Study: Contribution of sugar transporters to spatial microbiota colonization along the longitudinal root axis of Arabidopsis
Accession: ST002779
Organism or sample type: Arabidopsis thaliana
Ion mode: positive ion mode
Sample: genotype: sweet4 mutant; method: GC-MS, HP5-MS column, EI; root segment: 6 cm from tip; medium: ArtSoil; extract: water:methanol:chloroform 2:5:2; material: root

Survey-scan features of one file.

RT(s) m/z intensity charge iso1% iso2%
840 171.0 2.3e3 - - -
840 133.0 1.2e4 - - -
840 129.0 1.1e4 - - -
840 319.1 4.7e3 - - -
840 185.0 4.4e3 1 23 -
840 116.0 2.9e3 - - -
840 163.0 2.0e3 - - -
840 169.0 1.8e3 - - -
841 257.1 1.3e4 1 25 25
841 305.1 1.3e4 1 32 19
841 231.1 8.1e3 1 25 19
841 67.0 5.3e3 - - -
841 143.0 4.9e3 - - -
841 115.0 4.2e3 - - -
841 245.1 3.9e3 - - -
841 190.0 2.8e3 - - -
841 99.0 2.3e3 - - -
841 201.0 1.8e3 - - -
841 465.2 1.7e4 1 37 22
841 183.0 1.2e4 - - -
841 221.1 9.7e3 - - -
841 285.0 4.9e3 - - -
841 229.1 3.8e3 - - -
841 303.1 3.8e3 - - -
841 215.0 3.4e3 - - -
841 301.1 3.3e3 - - -
841 222.0 2.7e3 - - -
841 111.0 1.9e3 - - -
842 281.0 2.1e3 - - -
844 146.1 4.7e3 - - -
845 258.2 7.1e3 1 23 8
845 160.0 2.2e3 - - -
845 129.0 6.9e3 - - -
845 145.0 4.5e3 - - -
845 285.2 1.7e4 1 27 -
845 132.0 8.3e3 - - -
845 201.0 2.1e3 - - -
845 204.1 5.2e3 - - -
846 217.1 1.4e4 - - -
846 218.1 5.4e3 - - -
846 118.1 8.7e3 - - -
846 224.1 5.9e3 1 23 -
846 191.0 4.8e3 - - -
846 209.1 6.9e3 1 21 -
846 119.0 3.1e3 - - -
846 179.0 2.0e3 - - -
847 194.1 2.6e3 - - -
847 231.1 3.5e3 - - -
847 219.1 4.5e3 - - -
847 293.1 4.1e3 - - -
847 189.0 3.8e3 - - -
847 333.1 1.1e4 1 32 18
847 292.1 1.1e4 - - -
847 305.1 4.4e3 1 31 -
847 143.0 2.9e3 - - -
847 220.0 2.1e3 - - -
847 277.1 1.9e3 - - -
852 174.1 6.3e3 - - -
856 379.2 3.9e3 - - -
856 159.0 2.9e3 - - -
856 191.0 5.2e3 - - -
856 319.1 1.8e3 - - -
857 204.1 4.4e3 - - -
857 218.1 4.3e3 - - -
857 129.0 1.4e4 - - -
857 117.0 7.2e3 - - -
857 189.0 4.4e3 - - -
857 143.0 4.1e3 - - -
857 176.0 2.8e3 - - -
857 133.0 8.5e3 - - -
857 231.1 6.3e3 - - -
857 89.0 5.8e3 - - -
857 290.1 5.1e3 - - -
857 116.0 3.2e3 - - -
857 291.1 2.3e3 - - -
857 244.0 2.1e3 - - -
857 156.0 2.6e3 - - -
858 172.1 2.6e3 - - -
858 257.1 2.6e3 - - -
858 285.1 1.9e3 - - -
859 271.1 2.2e3 - - -
859 243.1 3.6e3 - - -
859 335.1 6.3e3 1 33 14
859 205.0 3.3e3 - - -
859 292.0 2.0e3 - - -
859 83.0 1.9e3 - - -
859 220.0 2.0e3 - - -
859 275.0 2.1e3 1 28 -
860 211.0 2.1e3 - - -
862 264.1 1.4e4 1 22 9
862 279.1 3.4e3 1 30 -
863 221.0 8.1e3 - - -
863 295.0 3.1e3 1 31 22
863 222.0 2.3e3 - - -
863 281.0 3.0e3 1 29 -
863 242.0 2.6e3 - - -
864 217.1 9.5e3 - - -
864 219.0 3.6e3 - - -
864 218.1 2.9e3 - - -
864 159.0 2.7e3 - - -
864 335.1 4.2e3 1 31 29
864 307.1 2.9e3 1 35 21
866 228.1 1.3e4 1 26 -
866 129.0 6.9e3 - - -
867 213.1 5.4e3 - - -
868 241.1 2.8e3 - - -
869 179.0 8.6e3 - - -
869 180.0 2.2e3 - - -
869 263.0 3.2e3 - - -
869 248.0 2.5e3 - - -
870 173.0 1.1e4 - - -
870 316.1 6.7e3 1 28 16
870 157.0 8.3e3 - - -
870 231.0 1.9e3 - - -
871 245.0 3.8e3 - - -
872 172.0 2.5e3 - - -
872 364.1 3.2e3 1 36 -
872 277.1 4.9e3 1 32 -
872 174.0 3.4e3 - - -
875 220.1 1.1e4 - - -
875 365.2 1.1e4 1 35 17
875 306.1 7.6e3 - - -
875 89.0 7.1e3 - - -
875 301.1 4.8e3 - - -
875 345.1 4.5e3 1 38 -
875 375.1 4.0e3 - - -
875 163.0 4.0e3 - - -
875 233.1 3.6e3 - - -
875 197.0 3.0e3 - - -
875 406.1 2.2e3 - - -
875 177.0 2.1e3 - - -
875 466.2 2.0e3 - - -
875 129.0 1.6e4 - - -
875 117.0 1.6e4 - - -
875 335.1 8.4e3 1 30 13
875 229.1 7.7e3 - - -
875 435.2 7.3e3 1 32 17
875 221.1 7.0e3 1 20 -
875 361.1 3.7e3 1 38 19
875 169.0 3.3e3 - - -
875 271.0 2.8e3 - - -
875 170.0 2.4e3 - - -
876 319.1 1.3e4 1 29 19
876 159.0 1.2e4 - - -
876 191.1 1.2e4 1 20 -
876 203.1 9.5e3 - - -
876 231.1 6.8e3 - - -
876 230.1 5.9e3 - - -
876 216.1 4.8e3 - - -
876 142.0 4.4e3 - - -
876 113.0 3.6e3 - - -
876 114.0 3.6e3 - - -
876 87.0 3.5e3 - - -
876 289.1 3.3e3 - - -
876 241.0 3.2e3 - - -
876 213.0 3.0e3 - - -
876 291.1 2.9e3 - - -
876 273.1 2.4e3 - - -
876 61.0 2.2e3 - - -
876 98.0 2.1e3 - - -
876 202.1 1.7e4 - - -
876 116.0 1.5e4 - - -
876 101.0 1.5e4 - - -
876 132.0 1.5e4 - - -
876 99.0 1.4e4 - - -
876 259.1 1.3e4 - - -
876 242.1 1.1e4 - - -
876 102.0 1.0e4 - - -
876 115.0 1.0e4 - - -
876 158.0 1.0e4 - - -
876 246.1 1.0e4 - - -
876 143.0 9.6e3 - - -
876 318.1 9.6e3 - - -
876 288.1 9.0e3 - - -
876 175.1 8.8e3 - - -
876 215.1 7.5e3 - - -
876 186.1 7.3e3 - - -
876 86.0 7.2e3 - - -
876 302.1 6.6e3 - - -
876 200.0 6.1e3 - - -
876 257.1 6.0e3 - - -
876 303.1 5.5e3 - - -
876 314.1 5.3e3 - - -
876 85.0 4.9e3 - - -
876 155.0 4.3e3 - - -
876 141.0 4.3e3 - - -
876 160.0 4.1e3 - - -
876 144.0 3.6e3 - - -
876 198.0 3.1e3 - - -
876 135.0 3.0e3 - - -
876 161.0 3.0e3 - - -
876 208.0 3.0e3 - - -
876 185.0 3.0e3 - - -
876 118.0 2.7e3 - - -
876 272.0 2.6e3 - - -
876 232.0 2.6e3 - - -
876 304.1 2.6e3 - - -
876 156.0 2.4e3 - - -
876 176.0 2.4e3 - - -
876 445.2 2.2e3 - - -
876 227.0 2.2e3 - - -
876 260.1 8.2e3 - - -
876 315.1 7.2e3 - - -
876 84.0 5.5e3 - - -
876 329.1 5.3e3 - - -
876 70.0 4.9e3 - - -
876 199.0 4.1e3 - - -
876 285.1 4.1e3 - - -
876 214.0 3.6e3 - - -
876 228.0 3.5e3 - - -
876 145.0 2.8e3 - - -
876 341.0 2.7e3 - - -
876 128.0 2.6e3 - - -
876 286.0 2.1e3 - - -
876 290.1 2.0e3 - - -
877 364.2 2.6e3 - - -
878 404.1 2.8e3 - - -
879 503.3 6.4e3 1 45 -
879 403.2 6.0e3 - - -
879 505.2 2.0e3 1 28 22
879 160.0 3.8e3 - - -
881 435.2 4.9e3 1 39 30
881 317.1 4.9e3 - - -
881 393.2 2.5e3 - - -
881 361.1 3.5e3 - - -
881 347.1 2.0e3 - - -
882 369.1 2.6e3 - - -
882 397.1 1.8e3 - - -
882 146.1 9.0e3 - - -
882 178.1 5.2e3 - - -
882 287.1 3.1e3 - - -
882 378.1 2.8e3 - - -
884 71.1 4.3e3 - - -
884 80.0 2.3e3 - - -
885 67.0 5.1e3 - - -
885 68.0 3.1e3 - - -
885 288.1 2.6e3 - - -
885 273.1 2.1e3 - - -
885 265.1 1.3e4 1 28 17
885 390.2 1.1e4 1 41 21
885 84.0 5.6e3 - - -
885 70.0 5.5e3 - - -
885 432.2 5.4e3 - - -
885 241.1 4.5e3 - - -
885 196.0 4.3e3 - - -
885 61.0 4.0e3 1 11 -
885 393.2 3.9e3 - - -
885 328.1 3.7e3 - - -
885 180.0 3.4e3 - - -
885 237.1 3.2e3 - - -
885 249.0 2.8e3 - - -
885 81.0 2.5e3 - - -
885 381.2 2.5e3 1 37 28
885 314.1 2.4e3 - - -
885 351.1 2.3e3 - - -
885 153.0 1.9e3 - - -
885 142.0 1.7e4 - - -
885 83.0 1.7e4 - - -
885 464.2 1.7e4 1 43 -
885 247.1 1.6e4 - - -
885 344.2 1.6e4 - - -
885 202.1 1.6e4 - - -
885 256.1 1.5e4 1 30 21
885 116.0 1.5e4 - - -
885 245.1 1.5e4 - - -
885 132.0 1.4e4 - - -
885 270.1 1.3e4 - - -
885 345.2 1.1e4 - - -
885 331.1 1.0e4 - - -
885 169.0 9.4e3 - - -
885 260.1 9.3e3 - - -
885 304.1 9.3e3 - - -
885 242.1 8.7e3 - - -
885 188.1 8.2e3 - - -
885 187.1 8.1e3 - - -
885 290.1 7.5e3 - - -
885 240.1 7.5e3 - - -
885 99.0 7.4e3 - - -
885 87.0 7.3e3 - - -
885 209.1 7.3e3 - - -
885 86.0 6.7e3 - - -
885 141.1 6.4e3 - - -
885 151.0 5.9e3 - - -
885 303.1 5.8e3 - - -
885 155.0 5.7e3 - - -
885 85.0 5.2e3 - - -
885 554.3 4.9e3 1 55 -
885 198.1 4.8e3 - - -
885 316.1 4.6e3 - - -
885 433.2 4.6e3 - - -
885 342.1 4.5e3 - - -
885 360.1 4.1e3 - - -
885 236.1 3.7e3 - - -
885 112.0 3.7e3 - - -
885 111.0 3.2e3 - - -
885 420.2 3.2e3 - - -
885 272.1 3.1e3 - - -
885 315.1 2.9e3 - - -
885 450.2 2.4e3 1 33 -
885 289.1 2.3e3 - - -
885 363.2 2.3e3 - - -
885 394.1 2.1e3 - - -
885 138.0 2.1e3 - - -
885 421.1 2.0e3 - - -
885 181.0 1.9e3 - - -
885 348.1 1.9e3 - - -
885 166.0 1.9e3 - - -
885 215.1 1.7e4 - - -
885 279.1 1.7e4 1 27 -
885 344.1 1.6e4 - - -
885 128.1 1.5e4 - - -
885 115.0 1.5e4 - - -
885 332.1 1.5e4 - - -
885 302.1 1.4e4 - - -
885 333.1 1.2e4 - - -
885 235.1 1.2e4 - - -
885 268.1 1.2e4 - - -
885 358.2 1.1e4 - - -
885 228.1 9.4e3 - - -
885 330.1 9.2e3 - - -
885 113.0 8.7e3 - - -
885 259.1 8.7e3 - - -
885 82.0 8.6e3 - - -
885 448.2 7.5e3 - - -
885 200.0 7.5e3 - - -
885 88.0 7.4e3 - - -
885 126.0 7.1e3 - - -
885 336.1 7.0e3 1 34 17
885 334.1 6.8e3 - - -
885 170.0 6.5e3 - - -
885 261.1 6.3e3 - - -
885 248.1 6.2e3 - - -
885 168.0 5.7e3 - - -
885 389.2 5.7e3 - - -
885 359.2 4.9e3 - - -
885 271.1 4.8e3 - - -
885 346.1 4.6e3 - - -
885 97.0 4.5e3 - - -
885 480.3 4.4e3 1 39 25
885 254.1 4.3e3 - - -
885 286.1 4.1e3 - - -
885 449.2 3.8e3 - - -
885 107.0 3.8e3 - - -
885 185.0 3.6e3 - - -
885 434.2 3.4e3 - - -
885 140.0 3.2e3 - - -
885 379.1 2.9e3 1 37 -
885 335.1 2.9e3 - - -
885 347.1 2.7e3 - - -
885 110.0 2.5e3 - - -
885 182.0 2.4e3 - - -
885 405.1 2.2e3 - - -
885 284.0 2.0e3 - - -
885 199.0 2.0e3 - - -
885 139.0 2.0e3 - - -
885 409.2 1.9e3 1 39 -
885 422.2 1.9e3 1 43 18
885 227.0 1.9e3 - - -
885 214.1 7.1e3 - - -
885 350.1 3.5e3 - - -
885 152.0 3.1e3 - - -
885 98.0 2.9e3 - - -
885 523.3 2.7e3 - - -
885 255.0 1.8e3 - - -
885 556.3 1.8e3 - - -
888 214.1 2.8e3 - - -
888 230.1 1.5e4 - - -
888 128.1 1.2e4 - - -
888 200.1 6.3e3 - - -
888 228.1 5.6e3 - - -
888 176.1 4.9e3 - - -
888 434.3 4.3e3 - - -
888 146.1 4.2e3 - - -
888 329.1 3.8e3 - - -
888 140.0 3.6e3 - - -
888 435.2 2.5e3 - - -
889 188.0 1.4e4 - - -
889 330.1 2.5e3 - - -
889 518.3 9.2e3 1 53 -
889 428.2 6.9e3 1 42 23
889 403.2 4.5e3 1 41 24
889 273.1 4.5e3 - - -
889 520.3 2.9e3 1 31 -
889 357.1 1.9e3 - - -
889 254.1 1.6e4 1 26 14
889 155.1 9.2e3 - - -
889 356.1 2.7e3 - - -
889 303.1 4.9e3 - - -
889 153.1 2.0e3 - - -
889 182.1 1.9e3 - - -
892 132.0 4.8e3 - - -
893 299.2 7.9e3 - - -
894 324.1 2.7e3 - - -
894 294.1 2.6e3 - - -
894 293.1 6.5e3 - - -
894 243.1 5.8e3 - - -
894 246.1 5.1e3 - - -
894 244.1 4.8e3 - - -
894 145.0 4.3e3 - - -
894 115.0 3.5e3 - - -
